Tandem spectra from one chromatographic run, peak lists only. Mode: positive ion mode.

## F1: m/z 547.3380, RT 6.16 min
VS (over 50%): m/z 271.116
S (20 to 50%): m/z 286.167
M (5 to 20%): m/z 153.105 185.113 203.127 217.142 229.106 231.121 270.136 272.120 285.159 516.306
W (up to 5%): m/z 123.091 187.129 201.109 287.170 394.193 517.309

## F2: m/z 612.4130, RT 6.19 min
VS (over 50%): m/z 612.412
W (up to 5%): m/z 175.111 186.104 231.121 277.201 314.198 328.214 331.201 389.245 447.287 448.289 505.332 506.332 563.374 609.347 609.394 610.336 610.395

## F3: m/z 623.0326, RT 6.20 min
VS (over 50%): m/z 540.003 623.031
S (20 to 50%): m/z 271.118 477.986 558.016
M (5 to 20%): m/z 153.105 229.106 351.950 361.193 375.243 393.962 413.971 415.968 455.983 475.989 541.009 592.339 593.345

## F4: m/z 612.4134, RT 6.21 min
VS (over 50%): m/z 612.413
W (up to 5%): m/z 117.065 157.081 175.111 201.108 231.118 277.200 288.154 328.219 331.198 389.241 447.290 505.333 536.353 563.378 583.360 592.371 609.375

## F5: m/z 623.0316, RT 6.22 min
VS (over 50%): m/z 540.003 623.032
S (20 to 50%): m/z 271.116 477.983 558.014
M (5 to 20%): m/z 272.122 331.943 351.951 375.242 393.962 413.970 415.965 455.982 457.976 475.988 541.004
W (up to 5%): m/z 269.924 289.931

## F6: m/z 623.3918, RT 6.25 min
VS (over 50%): m/z 271.116 540.004
S (20 to 50%): m/z 375.243 477.984 558.013
M (5 to 20%): m/z 272.120 331.942 351.948 376.244 393.961 413.969 415.967 455.981 475.988 541.006 623.391
W (up to 5%): m/z 287.934 478.984

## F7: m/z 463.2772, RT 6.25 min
VS (over 50%): m/z 463.277
S (20 to 50%): m/z 355.215
M (5 to 20%): m/z 356.219
W (up to 5%): m/z 131.022 357.224 373.226 430.268

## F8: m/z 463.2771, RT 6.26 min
VS (over 50%): m/z 463.277
S (20 to 50%): m/z 355.215
M (5 to 20%): m/z 356.219
W (up to 5%): m/z 131.022 357.223 373.227

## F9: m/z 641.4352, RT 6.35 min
VS (over 50%): m/z 641.434
M (5 to 20%): m/z 639.434
W (up to 5%): m/z 175.113 230.138 231.124 279.220 293.104 314.162 328.216 331.194 342.161 357.173 359.187 360.173 389.248 447.288 505.333 613.399

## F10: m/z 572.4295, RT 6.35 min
VS (over 50%): m/z 279.218
S (20 to 50%): m/z 231.122 293.100
M (5 to 20%): m/z 81.039 95.057 109.074 123.092 135.092 137.109 161.109 173.111 187.129 195.120 203.126 209.135 261.209 280.222 289.128

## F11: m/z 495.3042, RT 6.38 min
VS (over 50%): m/z 495.303
S (20 to 50%): m/z 355.215
M (5 to 20%): m/z 213.110 356.216
W (up to 5%): m/z 119.060 185.112 187.126 197.112 201.109 205.106 229.104 230.133 245.135 343.213 381.287 434.300 493.345 493.415

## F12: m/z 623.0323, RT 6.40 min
VS (over 50%): m/z 540.003 623.031
S (20 to 50%): m/z 477.986 558.011
M (5 to 20%): m/z 289.929 331.942 351.951 393.962 413.969 415.967 455.981 475.989 541.008 621.389
W (up to 5%): m/z 125.967 311.935 333.940 362.200

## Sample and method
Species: Russula americana or rhodocephala
Acquired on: impact HD
Material: mushroom fruiting body tissue
Extract: methanol
Setting: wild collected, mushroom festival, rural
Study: Mount Pisgah Mushrooms 2019 Samples
Accession: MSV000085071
